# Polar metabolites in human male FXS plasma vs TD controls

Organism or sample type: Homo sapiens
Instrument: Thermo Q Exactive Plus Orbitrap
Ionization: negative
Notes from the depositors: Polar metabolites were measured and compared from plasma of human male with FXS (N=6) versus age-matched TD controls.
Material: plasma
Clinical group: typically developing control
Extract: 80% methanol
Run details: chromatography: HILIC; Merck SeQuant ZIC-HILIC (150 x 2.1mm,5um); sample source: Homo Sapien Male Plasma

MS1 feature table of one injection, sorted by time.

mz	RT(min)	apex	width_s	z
219.077	5.46	1.5e5	23	-
213.012	5.48	2.7e5	9	-
292.892	5.48	1.8e5	14	-
461.144	5.48	8.6e4	13	1
173.008	5.48	7.6e4	7	-
439.161	5.51	5.6e5	18	-
196.072	5.51	9.8e4	16	-
260.064	5.51	9.6e4	9	-
154.086	5.51	8.0e4	9	-
217.083	5.51	7.5e4	14	-
150.030	5.53	3.4e5	36	-
158.035	5.53	1.7e5	28	-
115.014	5.53	1.5e5	9	-
147.030	5.53	1.4e5	6	-
218.068	5.53	1.3e5	7	-
149.054	5.53	1.0e5	7	-
93.045	5.53	9.5e4	9	-
175.024	5.53	9.1e4	28	-
237.077	5.53	8.2e4	14	-
165.066	5.53	7.7e4	11	-
184.097	5.55	4.3e5	17	-
128.024	5.55	1.1e5	9	-
197.092	5.55	7.7e4	9	-
381.974	5.55	7.7e4	26	-
440.165	5.56	1.3e5	21	-
128.039	5.58	4.5e5	14	-
128.029	5.58	4.0e5	7	-
198.071	5.58	3.9e5	17	-
128.027	5.58	2.0e5	17	-
155.009	5.58	1.5e5	14	-
411.057	5.58	9.8e4	13	-
470.152	5.58	8.7e4	21	-
361.968	5.58	2.3e5	20	-
257.078	5.58	1.4e5	10	-
279.060	5.60	7.8e5	12	1
150.016	5.60	3.7e5	13	-
339.123	5.60	1.1e5	17	1
304.005	5.60	1.1e5	16	-
127.039	5.60	1.0e5	121	-
132.995	5.60	9.1e4	16	-
213.113	5.60	7.4e4	6	-
80.964	5.63	7.1e5	127	-
379.978	5.63	6.7e5	20	1
326.111	5.63	1.8e5	13	-
94.976	5.63	1.3e5	31	-
223.073	5.63	1.3e5	20	-
130.081	5.63	1.2e5	14	-
201.113	5.63	1.0e5	20	-
96.044	5.63	7.6e4	6	-
189.041	5.63	7.2e4	7	-
303.000	5.65	3.4e5	17	-
155.035	5.65	1.2e5	21	-
395.132	5.65	1.2e5	17	1
121.003	5.65	7.6e4	11	-
303.998	5.65	2.5e5	19	-
128.039	5.67	4.6e5	11	-
128.041	5.67	2.0e5	9	-
176.057	5.67	1.6e5	21	-
176.082	5.67	1.4e5	27	-
140.985	5.67	1.4e5	16	-
128.025	5.67	1.4e5	10	-
137.046	5.67	1.1e5	24	-
227.068	5.67	7.9e4	17	-
190.061	5.67	7.7e4	11	-
189.981	5.67	7.6e4	11	-
119.043	5.67	7.3e4	13	-
130.040	5.70	7.1e5	11	-
203.092	5.70	2.2e5	23	-
140.045	5.70	1.7e5	33	-
172.051	5.70	1.3e5	18	-
132.039	5.70	7.0e4	9	-
199.062	5.72	1.8e5	37	-
229.084	5.72	1.5e5	6	-
252.100	5.72	1.5e5	7	-
203.057	5.72	1.4e5	27	-
217.072	5.72	1.3e5	16	-
151.061	5.72	1.3e5	14	-
240.089	5.72	1.3e5	20	-
147.055	5.72	1.2e5	23	-
232.084	5.72	1.2e5	16	-
137.071	5.72	9.1e4	10	-
246.099	5.72	8.2e4	14	-
258.100	5.72	8.2e4	6	-
191.019	5.72	7.8e4	6	-
245.115	5.72	7.6e4	4	-
281.116	5.72	7.5e4	6	-
154.061	5.74	2.2e5	48	-
178.071	5.74	1.9e5	17	-
76.003	5.77	2.3e5	21	-
354.107	5.77	1.8e5	11	1
150.039	5.77	1.4e5	11	-
117.045	5.77	1.1e5	14	-
142.065	5.77	1.0e5	11	-
180.077	5.77	9.9e4	9	-
136.998	5.77	9.4e4	44	-
310.097	5.77	3.5e5	14	-
154.057	5.79	2.8e5	16	-
116.049	5.79	2.6e5	16	-
188.092	5.79	2.5e5	17	-
147.029	5.79	1.6e5	20	-
190.054	5.79	1.1e5	11	-
118.003	5.79	1.1e5	14	-
199.097	5.79	9.7e4	23	-
235.073	5.79	9.5e4	15	-
170.081	5.79	8.6e4	10	-
115.050	5.79	8.2e4	46	-
153.066	5.79	7.9e4	7	-
149.054	5.79	7.9e4	10	-
323.009	5.79	7.8e4	13	-
94.040	5.79	7.7e4	6	-
324.005	5.79	7.4e4	14	-
174.041	5.79	7.2e4	21	-
158.060	5.81	2.4e5	17	-
185.056	5.81	1.7e5	17	-
300.073	5.81	1.7e5	13	1
220.101	5.81	1.1e5	7	-
84.942	5.81	9.1e4	38	-
96.044	5.81	8.2e4	29	-
174.022	5.81	7.2e4	18	-
322.009	5.82	5.3e5	13	-
126.019	5.84	7.9e5	14	-
204.981	5.84	5.0e5	16	-
225.064	5.84	3.4e5	17	-
187.072	5.84	2.8e5	16	-
429.155	5.84	2.8e5	11	1
139.006	5.84	2.8e5	61	-
155.107	5.84	9.2e4	13	-
187.097	5.84	7.1e4	7	-
254.104	5.84	7.0e4	11	-
414.171	5.84	1.6e5	17	1
437.015	5.84	8.1e4	14	1
455.026	5.84	7.6e4	11	1
133.051	5.86	6.0e5	11	-
378.050	5.86	1.5e5	12	-
201.089	5.86	9.6e4	6	-
136.014	5.86	8.7e4	14	-
317.996	5.86	8.5e4	13	-
165.066	5.86	8.2e4	7	-
197.092	5.86	8.2e4	20	-
116.927	5.89	3.8e5	101	-
265.057	5.89	7.1e4	17	-
96.976	5.91	7.0e5	34	-
132.029	5.91	9.8e4	13	-
159.077	5.91	9.8e4	19	-
249.007	5.91	9.7e4	14	-
176.001	5.91	7.1e4	6	-
116.034	5.93	2.9e5	24	-
376.934	5.93	1.0e5	10	1
395.973	5.93	8.0e4	14	1
397.989	5.93	7.7e4	11	-
272.883	5.93	7.3e4	81	-
320.011	5.93	7.0e4	11	-
137.023	5.96	8.5e4	26	-
273.044	5.96	7.2e4	17	-
173.056	5.98	3.7e5	16	-
136.039	5.98	2.9e5	17	-
93.045	5.98	2.6e5	16	-
79.956	5.98	2.1e5	29	-
120.019	5.98	1.5e5	7	-
94.003	5.98	1.5e5	7	-
76.003	5.98	1.4e5	9	-
147.048	5.98	1.3e5	14	-
104.024	5.98	1.1e5	6	-
84.044	5.98	1.0e5	9	-
140.045	5.98	8.9e4	9	-
174.016	5.98	7.8e4	9	-
162.041	5.98	7.4e4	10	-
97.003	5.98	7.2e4	6	-
98.035	6.00	1.7e5	46	-
307.994	6.00	1.1e5	11	-
126.027	6.00	8.6e4	11	-
278.125	6.01	4.9e5	26	1
255.088	6.01	1.7e5	17	-
244.976	6.03	3.0e5	20	1
158.081	6.03	2.2e5	20	-
167.034	6.03	1.7e5	16	-
154.050	6.03	1.4e5	19	-
173.092	6.05	5.4e5	16	-
216.099	6.05	2.1e5	13	-
175.024	6.05	1.0e5	29	-
170.081	6.05	8.6e4	14	-
156.951	6.05	7.3e4	10	-
91.029	6.08	8.6e5	7	-
194.905	6.08	4.7e5	103	-
266.090	6.08	1.1e5	20	-
165.018	6.08	9.3e4	21	-
102.018	6.10	1.3e5	19	-
259.028	6.10	1.1e5	12	-
89.036	6.10	1.0e5	98	-
241.038	6.10	9.8e4	17	-
285.071	6.12	5.7e5	16	-
183.052	6.12	3.2e5	17	-
339.200	6.12	3.1e5	78	-
99.007	6.12	3.1e5	33	-
285.062	6.12	2.5e5	11	1
135.011	6.12	1.8e5	100	-
571.150	6.12	1.5e5	20	1
161.008	6.12	1.5e5	13	-
222.098	6.12	1.2e5	13	-
197.082	6.12	1.2e5	17	-
